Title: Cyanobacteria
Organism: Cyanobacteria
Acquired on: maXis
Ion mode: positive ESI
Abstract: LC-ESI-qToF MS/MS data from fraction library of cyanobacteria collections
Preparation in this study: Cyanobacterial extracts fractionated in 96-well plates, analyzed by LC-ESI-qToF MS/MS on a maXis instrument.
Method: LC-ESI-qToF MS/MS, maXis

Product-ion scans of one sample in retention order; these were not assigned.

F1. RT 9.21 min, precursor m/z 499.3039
90.9832=0.036 / 158.9656=0.042 / 191.0695=0.033 / 226.9507=0.095 / 243.2968=0.044 / 257.0423=0.036 / 271.0214=0.036 / 279.2312=0.035 / 299.1873=0.043 / 306.2164=0.032 / 342.1837=0.032 / 415.2873=0.031 / 433.2665=0.041 / 455.1228=0.030 / 456.3167=0.040 / 495.5640=0.034 / 495.6032=0.036 / 495.8492=0.042 / 496.3371=0.050 / 496.5685=0.134 / 496.6938=0.031 / 496.8644=0.039 / 497.1862=0.037 / 497.3194=0.033 / 497.3586=0.062 / 497.5701=0.056 / 499.3053=1.000

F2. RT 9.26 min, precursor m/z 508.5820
121.0773=0.075 / 137.0553=0.068 / 179.0737=0.061 / 192.0139=0.061 / 195.0512=0.107 / 217.9332=0.073 / 226.9523=0.067 / 234.0572=0.084 / 245.1469=0.072 / 248.1757=0.077 / 256.2957=0.067 / 280.2026=0.065 / 303.1795=0.068 / 306.8953=0.113 / 350.0855=0.067 / 365.2229=0.087 / 382.8856=0.080 / 404.1519=0.072 / 446.1442=0.073 / 457.8348=0.065 / 460.2099=0.065 / 464.0648=0.061 / 471.7839=0.060 / 487.2154=0.061 / 505.3119=0.058 / 505.3440=0.061 / 506.3242=0.060 / 506.5583=0.046 / 506.6019=0.063 / 508.5814=1.000

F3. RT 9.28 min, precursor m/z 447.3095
98.9943=0.053 / 105.0669=0.063 / 163.0707=0.096 / 193.1270=0.057 / 197.1020=0.074 / 208.1817=0.068 / 211.0632=0.065 / 226.9555=0.066 / 242.9235=0.063 / 277.8788=0.069 / 280.1927=0.062 / 314.8539=0.060 / 343.2415=0.053 / 346.2421=0.054 / 381.3063=0.053 / 387.9612=0.078 / 403.2883=0.069 / 444.3251=0.063 / 444.3722=0.060 / 445.1906=0.060 / 445.2344=0.050 / 445.2757=0.045 / 445.3315=0.047 / 445.3628=0.056 / 447.3079=1.000

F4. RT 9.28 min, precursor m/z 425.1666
105.0689=0.113 / 119.0880=0.119 / 148.9804=0.056 / 158.9652=0.107 / 185.1406=0.111 / 186.0517=0.076 / 191.0197=0.089 / 193.0883=0.084 / 194.1018=0.078 / 213.8743=0.072 / 220.9464=0.074 / 245.0691=0.107 / 251.1633=0.078 / 288.9248=0.080 / 299.6965=0.084 / 341.2018=0.076 / 345.1874=0.080 / 357.0988=0.080 / 382.1462=0.082 / 385.2376=0.080 / 423.2290=0.101 / 425.1658=1.000

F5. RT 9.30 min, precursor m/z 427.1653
139.9930=0.035 / 169.1250=0.026 / 173.0794=0.027 / 189.1624=0.026 / 201.1553=0.030 / 215.0493=0.027 / 220.9308=0.048 / 226.9500=0.045 / 288.9170=0.023 / 289.9208=0.038 / 296.1931=0.027 / 301.1978=0.030 / 312.8448=0.027 / 316.2404=0.028 / 335.6812=0.038 / 345.2493=0.023 / 358.1497=0.028 / 367.6773=0.036 / 385.2293=0.089 / 386.2408=0.027 / 387.2372=0.029 / 409.1375=0.033 / 425.1663=0.775 / 425.2960=0.049 / 427.1657=1.000

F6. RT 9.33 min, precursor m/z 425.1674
58.9781=0.013 / 148.1234=0.013 / 148.9798=0.014 / 155.1122=0.017 / 165.1010=0.012 / 166.0845=0.015 / 169.1352=0.014 / 171.0300=0.012 / 183.8703=0.015 / 214.2473=0.012 / 220.9378=0.012 / 228.9641=0.012 / 252.3035=0.013 / 276.1699=0.013 / 279.1901=0.014 / 288.9178=0.033 / 301.0974=0.013 / 306.9411=0.012 / 310.3151=0.012 / 317.2106=0.012 / 325.2362=0.011 / 339.3115=0.017 / 345.1324=0.017 / 345.2396=0.013 / 375.0561=0.013 / 381.1746=0.011 / 385.1795=0.011 / 385.2321=0.044 / 399.3098=0.013 / 403.1049=0.012 / 411.3663=0.012 / 422.3218=0.013 / 423.1107=0.011 / 423.1785=0.015 / 423.3389=0.013 / 425.1668=1.000

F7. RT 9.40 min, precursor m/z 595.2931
145.1543=0.068 / 161.0904=0.094 / 226.9480=0.070 / 260.9243=0.081 / 292.9003=0.070 / 301.1701=0.079 / 313.0560=0.084 / 328.8861=0.082 / 381.2875=0.084 / 384.2000=0.075 / 394.2177=0.070 / 428.2108=0.082 / 428.2438=0.089 / 448.2243=0.084 / 449.2422=0.075 / 450.8194=0.072 / 461.2403=0.072 / 462.2198=0.070 / 475.1324=0.072 / 478.2379=0.142 / 494.2687=0.084 / 515.8865=0.081 / 523.3020=0.123 / 524.3125=0.132 / 524.8257=0.079 / 526.2944=0.074 / 549.2791=0.123 / 550.2928=0.146 / 551.2950=0.099 / 553.3062=0.118 / 555.4337=0.079 / 562.3076=0.070 / 567.2982=0.108 / 577.2813=0.197 / 578.2922=0.132 / 595.2899=1.000

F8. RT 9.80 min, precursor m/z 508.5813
99.1171=0.034 / 140.0799=0.033 / 158.9666=0.040 / 161.1306=0.024 / 225.9832=0.027 / 226.9446=0.032 / 256.2989=0.023 / 261.1360=0.026 / 279.1876=0.028 / 288.9282=0.032 / 293.2065=0.033 / 299.8138=0.027 / 302.1997=0.026 / 306.8916=0.054 / 342.1880=0.050 / 343.1873=0.043 / 351.8754=0.029 / 356.9146=0.027 / 373.9045=0.027 / 388.3456=0.031 / 416.5125=0.030 / 437.9348=0.032 / 438.2389=0.028 / 452.2354=0.026 / 460.2187=0.025 / 487.2244=0.028 / 492.5369=0.032 / 505.3279=0.034 / 505.7694=0.031 / 506.0603=0.038 / 506.3111=0.024 / 508.5814=1.000

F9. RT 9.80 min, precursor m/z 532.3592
155.1046=0.071 / 158.9733=0.094 / 174.1464=0.080 / 221.1328=0.082 / 226.9484=0.233 / 276.0869=0.098 / 362.2776=0.075 / 383.3143=0.086 / 389.1775=0.101 / 397.8830=0.073 / 427.1688=0.088 / 443.3617=0.082 / 465.2534=0.101 / 466.7872=0.073 / 469.7934=0.109 / 489.7978=0.075 / 496.2541=0.088 / 502.3065=0.117 / 519.2317=0.075 / 529.2430=0.098 / 529.3383=0.086 / 529.3698=0.096 / 529.8751=0.128 / 530.3143=0.098 / 530.3865=0.145 / 532.3583=1.000

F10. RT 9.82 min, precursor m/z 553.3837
226.9448=0.066 / 260.9401=0.111 / 264.2038=0.083 / 270.3140=0.066 / 279.2111=0.066 / 280.9031=0.095 / 283.0888=0.064 / 284.8160=0.088 / 295.1718=0.074 / 296.1620=0.066 / 310.9500=0.061 / 319.1596=0.085 / 357.1481=0.062 / 362.9260=0.061 / 375.9315=0.090 / 429.2943=0.064 / 442.3820=0.078 / 469.9578=0.061 / 478.1519=0.064 / 490.2035=0.069 / 503.3334=0.066 / 510.3410=0.074 / 511.1236=0.073 / 521.3477=0.071 / 540.8906=0.067 / 550.4211=0.076 / 550.5598=0.061 / 550.6167=0.086 / 551.2291=0.073 / 551.3421=0.073 / 551.4955=0.078 / 551.5750=0.062 / 551.6348=0.059 / 553.3825=1.000

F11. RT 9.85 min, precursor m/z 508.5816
165.9842=0.026 / 184.8915=0.025 / 187.1091=0.027 / 206.9372=0.028 / 226.9439=0.026 / 242.9270=0.032 / 256.3053=0.028 / 298.6877=0.037 / 303.1413=0.025 / 306.8934=0.025 / 342.1846=0.072 / 343.1833=0.033 / 347.1758=0.026 / 350.7784=0.029 / 365.3674=0.026 / 371.1631=0.036 / 373.2127=0.037 / 394.1677=0.026 / 395.2313=0.029 / 410.4667=0.025 / 437.3016=0.027 / 437.3599=0.041 / 445.8163=0.036 / 454.2307=0.031 / 463.4004=0.032 / 464.5210=0.026 / 469.8017=0.026 / 469.9009=0.032 / 478.3383=0.026 / 492.0817=0.032 / 499.8559=0.027 / 500.3677=0.035 / 505.3886=0.041 / 506.5751=0.027 / 506.8797=0.029 / 508.5812=1.000

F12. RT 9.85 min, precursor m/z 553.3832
115.1042=0.091 / 119.0840=0.064 / 135.1629=0.061 / 149.1252=0.058 / 158.9677=0.066 / 174.0964=0.064 / 204.1836=0.064 / 205.2002=0.071 / 214.1479=0.066 / 226.9535=0.103 / 243.7808=0.060 / 254.8385=0.063 / 272.1918=0.055 / 301.7223=0.072 / 367.2529=0.069 / 460.3465=0.056 / 482.3338=0.063 / 490.1675=0.058 / 519.3856=0.064 / 539.4929=0.063 / 550.5822=0.088 / 550.6263=0.078 / 551.3518=0.125 / 551.4432=0.069 / 551.6315=0.069 / 551.8265=0.060 / 553.3815=1.000

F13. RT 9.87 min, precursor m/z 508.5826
92.0569=0.049 / 144.0770=0.034 / 151.1126=0.044 / 179.1082=0.031 / 207.1835=0.043 / 213.1617=0.035 / 226.9497=0.052 / 235.1332=0.031 / 238.1611=0.034 / 285.2994=0.032 / 306.8933=0.040 / 342.1887=0.036 / 343.1836=0.061 / 373.9886=0.035 / 377.1281=0.043 / 404.7923=0.033 / 409.1082=0.040 / 412.2663=0.033 / 434.2107=0.036 / 436.4696=0.034 / 439.2349=0.032 / 440.2741=0.037 / 441.7955=0.033 / 461.9663=0.033 / 463.1220=0.042 / 466.3613=0.047 / 471.0924=0.033 / 473.2634=0.032 / 474.3118=0.036 / 499.8470=0.035 / 500.2742=0.035 / 501.6908=0.054 / 505.2544=0.036 / 505.5161=0.036 / 508.5797=1.000

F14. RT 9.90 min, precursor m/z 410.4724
145.0990=0.074 / 243.0576=0.059 / 243.2935=0.083 / 301.1456=0.085 / 301.1870=0.080 / 326.3353=0.073 / 329.1710=0.074 / 364.9001=0.069 / 371.1619=0.137 / 408.3483=0.066 / 410.4700=1.000

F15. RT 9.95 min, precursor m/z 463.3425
167.0246=0.152 / 170.9910=0.170 / 205.0751=0.178 / 207.1352=0.165 / 226.9509=0.178 / 231.1407=0.217 / 231.2012=0.200 / 242.2834=0.209 / 270.3338=0.235 / 307.2307=0.161 / 383.8449=0.161 / 393.2167=0.165 / 394.3621=0.183 / 397.2208=0.165 / 405.3383=0.170 / 414.1483=0.213 / 444.3015=0.165 / 461.2819=0.161 / 461.3238=0.300 / 463.3395=1.000

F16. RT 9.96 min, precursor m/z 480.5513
123.1185=0.041 / 163.1101=0.033 / 210.9047=0.044 / 211.0927=0.035 / 228.2693=0.039 / 248.2141=0.031 / 262.9311=0.040 / 270.3111=0.035 / 279.1909=0.037 / 285.3507=0.031 / 293.2105=0.038 / 320.8582=0.035 / 342.1555=0.037 / 344.2128=0.041 / 345.2141=0.032 / 366.1411=0.039 / 372.3403=0.040 / 419.3859=0.038 / 441.3367=0.031 / 477.7566=0.041 / 478.4224=0.032 / 478.5008=0.036 / 478.5443=0.053 / 480.5505=1.000

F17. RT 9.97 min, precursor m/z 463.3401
158.9628=0.061 / 169.0811=0.055 / 197.9896=0.057 / 221.1215=0.060 / 226.9541=0.077 / 270.3152=0.049 / 279.2714=0.057 / 301.2151=0.081 / 327.9233=0.069 / 353.2740=0.080 / 385.1917=0.054 / 403.3632=0.054 / 424.9760=0.071 / 433.8097=0.055 / 463.3388=1.000

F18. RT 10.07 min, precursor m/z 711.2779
146.1127=0.060 / 158.9641=0.068 / 159.0810=0.065 / 177.1696=0.081 / 226.9636=0.068 / 255.0901=0.060 / 301.1701=0.065 / 378.8276=0.062 / 404.8012=0.064 / 420.2176=0.073 / 440.8725=0.054 / 444.3520=0.060 / 472.9095=0.060 / 527.2587=0.085 / 531.3842=0.076 / 540.2479=0.059 / 615.7602=0.056 / 621.3039=0.059 / 641.2438=0.070 / 643.2872=1.000 / 643.3990=0.060 / 644.2913=0.341 / 644.3989=0.059 / 645.2889=0.194 / 646.4706=0.056 / 665.2699=0.222 / 666.2722=0.225 / 667.2710=0.068 / 699.1910=0.060 / 707.4427=0.062 / 708.4832=0.047 / 709.4808=0.048

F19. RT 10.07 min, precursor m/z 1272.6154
165.0909=0.034 / 226.9556=0.046 / 379.2345=0.043 / 405.9272=0.034 / 465.9284=0.036 / 472.8533=0.033 / 505.2377=0.042 / 521.0073=0.034 / 524.8211=0.038 / 561.3136=0.042 / 567.3829=0.037 / 579.2007=0.035 / 593.2859=0.039 / 606.2892=0.036 / 620.3042=0.035 / 621.3074=1.000 / 621.4230=0.038 / 622.3126=0.458 / 623.3121=0.124 / 624.3149=0.052 / 625.2839=0.033 / 633.3206=0.104 / 634.3085=0.079 / 643.2897=0.110 / 644.2902=0.075 / 646.3556=0.034 / 649.4728=0.037 / 651.3162=0.222 / 652.3145=0.201 / 652.4417=0.042 / 653.3266=0.066 / 656.3459=0.033 / 660.2684=0.041 / 711.2890=0.037 / 782.8063=0.035 / 1236.6737=0.034

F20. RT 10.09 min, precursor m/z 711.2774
161.0600=0.035 / 225.8577=0.042 / 226.9551=0.037 / 252.8696=0.041 / 262.9081=0.032 / 285.0343=0.034 / 299.0907=0.041 / 335.2251=0.041 / 378.2271=0.038 / 458.2273=0.036 / 474.4121=0.035 / 508.1267=0.037 / 510.3858=0.033 / 514.2194=0.033 / 527.1937=0.034 / 550.1921=0.037 / 557.3373=0.037 / 583.2690=0.039 / 611.2933=0.045 / 621.3528=0.036 / 634.7646=0.040 / 634.9000=0.034 / 642.3386=0.040 / 642.4445=0.032 / 643.2894=1.000 / 643.4178=0.032 / 644.2888=0.235 / 644.4841=0.035 / 645.3078=0.081 / 646.2787=0.067 / 647.9042=0.032 / 665.2725=0.164 / 666.2880=0.119 / 707.5935=0.039 / 709.3365=0.041 / 711.2830=0.033

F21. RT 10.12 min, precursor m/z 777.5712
105.0813=0.113 / 158.9650=0.124 / 202.1048=0.088 / 219.1311=0.085 / 226.9495=0.184 / 227.9505=0.090 / 301.1714=0.101 / 315.1900=0.094 / 362.9300=0.131 / 364.1063=0.101 / 385.2445=0.085 / 406.8460=0.085 / 430.9250=0.122 / 435.2947=0.092 / 437.1612=0.085 / 472.2606=0.101 / 495.2977=0.111 / 495.5945=0.090 / 496.3164=0.099 / 498.9097=0.117 / 539.2630=0.094 / 540.8725=0.092 / 564.0977=0.104 / 570.5826=0.099 / 572.2906=0.088 / 574.8311=0.092 / 643.2888=0.961 / 644.2903=0.650 / 645.3042=0.115 / 680.4675=0.131 / 687.2542=0.198 / 731.4191=0.138 / 735.4562=0.106 / 761.7015=0.094 / 774.4493=0.104 / 777.5684=1.000

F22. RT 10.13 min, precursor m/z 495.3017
151.1131=0.039 / 156.9471=0.040 / 195.1269=0.047 / 221.9214=0.045 / 226.9522=0.109 / 233.8022=0.032 / 242.2800=0.034 / 242.3047=0.043 / 243.2878=0.035 / 270.3153=0.047 / 303.2255=0.039 / 304.1585=0.034 / 312.7993=0.034 / 351.3315=0.031 / 362.9300=0.037 / 373.8783=0.029 / 379.9755=0.038 / 382.8557=0.038 / 424.9803=0.032 / 430.8966=0.029 / 453.7701=0.029 / 459.2641=0.034 / 471.8114=0.038 / 475.3456=0.029 / 492.5516=0.088 / 493.2932=0.039 / 493.3397=0.038 / 493.5561=0.028 / 495.3008=1.000

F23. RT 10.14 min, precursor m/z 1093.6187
165.1295=0.038 / 185.8921=0.034 / 226.9507=0.060 / 242.9278=0.031 / 313.1338=0.034 / 329.1934=0.030 / 421.0875=0.035 / 430.9162=0.053 / 433.3003=0.032 / 462.2588=0.038 / 485.3605=0.033 / 496.2998=0.032 / 512.8629=0.031 / 517.1174=0.041 / 536.6324=0.032 / 549.2791=0.049 / 550.2706=0.031 / 550.7396=0.033 / 562.2893=0.036 / 571.1111=0.036 / 582.2324=0.033 / 619.2921=0.044 / 619.5844=0.032 / 621.3069=1.000 / 622.3091=0.543 / 622.4962=0.032 / 623.3182=0.126 / 624.8517=0.034 / 625.3194=0.031 / 643.2939=0.102 / 644.2961=0.055 / 728.7808=0.032 / 754.7424=0.041 / 932.7410=0.032 / 986.6469=0.032 / 1045.7837=0.031

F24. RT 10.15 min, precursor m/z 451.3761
139.1182=0.060 / 173.0190=0.053 / 188.0988=0.076 / 197.1081=0.048 / 226.9500=0.045 / 268.8500=0.044 / 284.2955=0.046 / 298.2308=0.053 / 315.0908=0.065 / 343.2049=0.046 / 381.1045=0.061 / 382.2787=0.050 / 384.2074=0.045 / 385.1794=0.118 / 397.2959=0.044 / 413.2646=0.071 / 413.3379=0.040 / 414.2676=0.085 / 416.2731=0.051 / 416.3218=0.048 / 416.7442=0.044 / 427.2883=0.050 / 448.7549=0.051 / 449.1808=0.060 / 449.2314=0.050 / 449.3003=0.050 / 451.3763=1.000

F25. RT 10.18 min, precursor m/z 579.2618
123.1161=0.090 / 184.8891=0.113 / 185.1327=0.131 / 226.9528=0.128 / 243.1756=0.191 / 253.1293=0.095 / 255.3157=0.146 / 308.9070=0.108 / 320.3376=0.106 / 362.9222=0.092 / 393.1929=0.115 / 405.2059=0.113 / 419.3406=0.128 / 421.2324=0.133 / 447.2596=0.101 / 447.3185=0.092 / 461.2444=0.115 / 463.1699=0.097 / 465.2410=0.092 / 480.5573=0.099 / 493.2354=0.106 / 503.2442=0.504 / 504.2540=0.182 / 507.2720=0.173 / 508.2705=0.095 / 527.4457=0.099 / 531.1270=0.110 / 533.2534=0.104 / 535.2673=0.318 / 536.2719=0.128 / 551.2546=0.167 / 551.2946=0.115 / 552.2661=0.164 / 577.3845=0.095 / 577.4312=0.095 / 579.2604=1.000

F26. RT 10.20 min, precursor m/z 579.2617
219.7476=0.052 / 222.1141=0.051 / 226.9501=0.062 / 238.9089=0.049 / 306.9068=0.056 / 308.8974=0.050 / 316.0850=0.065 / 420.2303=0.084 / 421.2445=0.109 / 449.2366=0.058 / 450.2834=0.061 / 452.2070=0.081 / 463.2115=0.049 / 465.2075=0.052 / 477.1915=0.066 / 477.2263=0.050 / 478.7536=0.050 / 491.2008=0.051 / 491.2673=0.055 / 492.2065=0.055 / 501.2424=0.051 / 503.2442=0.248 / 504.2469=0.084 / 505.2505=0.063 / 506.2364=0.057 / 507.2793=0.049 / 525.2686=0.050 / 526.3091=0.051 / 535.2831=0.189 / 536.2734=0.107 / 551.2756=0.135 / 563.4273=0.049 / 568.4222=0.051 / 576.3788=0.050 / 576.8863=0.069 / 579.2604=1.000

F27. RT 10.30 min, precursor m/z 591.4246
141.0947=0.039 / 184.8929=0.049 / 185.8890=0.038 / 194.1547=0.033 / 220.8608=0.032 / 252.8747=0.032 / 252.9014=0.031 / 279.1835=0.056 / 296.3333=0.032 / 320.8696=0.044 / 322.8716=0.030 / 329.2289=0.041 / 330.8378=0.035 / 357.8443=0.040 / 388.8657=0.106 / 422.8856=0.031 / 431.9168=0.033 / 456.8353=0.094 / 472.2645=0.032 / 491.2175=0.033 / 493.5449=0.033 / 526.9795=0.035 / 527.3633=0.040 / 530.6179=0.032 / 534.5955=0.036 / 547.3250=0.031 / 564.3005=0.035 / 573.1618=0.038 / 587.9650=0.044 / 588.5550=0.058 / 589.3960=0.050 / 589.4797=0.064 / 589.8872=0.043 / 591.4200=1.000

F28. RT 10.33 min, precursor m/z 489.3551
143.1089=0.066 / 158.9628=0.074 / 226.9568=0.061 / 254.2863=0.074 / 261.1298=0.081 / 280.1996=0.088 / 284.8260=0.071 / 288.9250=0.069 / 307.1781=0.093 / 401.1651=0.062 / 412.4042=0.069 / 420.1885=0.069 / 424.9384=0.067 / 446.4348=0.062 / 447.7725=0.052 / 451.1063=0.074 / 453.0274=0.085 / 465.3481=0.086 / 471.7844=0.090 / 482.1377=0.064 / 486.3547=0.067 / 486.5006=0.119 / 487.3135=0.054 / 487.3512=0.106 / 487.4915=0.059 / 487.8311=0.062 / 489.3549=1.000

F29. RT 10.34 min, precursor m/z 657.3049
213.1270=0.021 / 226.9462=0.034 / 253.8769=0.020 / 283.2627=0.022 / 306.8920=0.020 / 311.3042=0.022 / 314.8445=0.020 / 320.8595=0.018 / 339.2489=0.021 / 371.1576=0.022 / 384.2852=0.021 / 415.0028=0.020 / 430.9179=0.020 / 455.8740=0.018 / 456.8441=0.018 / 484.2273=0.018 / 492.3425=0.018 / 504.2308=0.021 / 510.2191=0.024 / 524.8270=0.050 / 539.2437=0.042 / 553.8812=0.018 / 570.3345=0.025 / 585.2740=0.038 / 587.3017=0.021 / 591.4209=0.025 / 592.8196=0.020 / 593.3576=0.021 / 599.3210=0.022 / 603.1616=0.019 / 628.4271=0.020 / 643.2767=0.018 / 653.4746=0.019 / 654.2770=0.020 / 655.4219=0.018 / 657.3061=1.000

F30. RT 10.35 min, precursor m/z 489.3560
174.9484=0.020 / 179.1057=0.019 / 216.9256=0.022 / 227.9501=0.020 / 240.2760=0.021 / 257.1026=0.020 / 270.8867=0.019 / 280.1928=0.022 / 282.8944=0.021 / 288.9350=0.026 / 352.7985=0.021 / 363.1418=0.021 / 401.1689=0.022 / 401.3004=0.026 / 407.1544=0.021 / 473.0646=0.020 / 480.0551=0.025 / 486.0434=0.024 / 486.2964=0.025 / 487.3110=0.022 / 487.3615=0.037 / 489.3550=1.000
